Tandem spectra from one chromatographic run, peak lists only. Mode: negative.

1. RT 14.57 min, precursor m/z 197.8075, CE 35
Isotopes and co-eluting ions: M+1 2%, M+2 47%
197.8074 0.550; 163.8387 0.028; 162.8383 1.000; 160.8413 0.353

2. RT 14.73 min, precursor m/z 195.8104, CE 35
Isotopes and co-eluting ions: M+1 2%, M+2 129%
195.8105 0.578; 161.8415 0.025; 160.8413 1.000; 158.8462 0.025

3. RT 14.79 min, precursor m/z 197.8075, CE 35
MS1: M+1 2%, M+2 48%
197.8075 0.821; 162.8383 1.000; 160.8414 0.391; 91.8748 0.024

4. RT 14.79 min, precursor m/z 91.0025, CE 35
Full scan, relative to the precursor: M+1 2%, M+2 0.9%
87.7282 0.586; 87.7232 1.000; 87.0253 0.493; 70.6215 0.429; 67.2549 0.381; 61.9522 0.489; 56.1720 0.378

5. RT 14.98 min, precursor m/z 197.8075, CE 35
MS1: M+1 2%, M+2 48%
197.8075 0.780; 162.8383 1.000; 160.8413 0.375; 91.8750 0.027

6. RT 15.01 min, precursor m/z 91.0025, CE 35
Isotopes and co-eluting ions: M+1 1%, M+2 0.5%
87.7235 1.000; 87.7193 0.614; 86.8242 0.476; 77.3565 0.525; 76.9128 0.444; 76.5451 0.434; 73.8488 0.422; 73.6688 0.487; 70.5996 0.510; 70.1527 0.458; 58.5895 0.485; 54.9745 0.562; 54.1938 0.440; 52.8490 0.406; 50.6703 0.394

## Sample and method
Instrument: Thermo Q Exactive Orbitrap
Method: HILIC, negative ion mode
Run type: pooled QC
Sample: sample source: Tectum; material: Eye tissue
Data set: Metabolomic analysis of Axon Regeneration in Xenopus laevis Tectum
Repository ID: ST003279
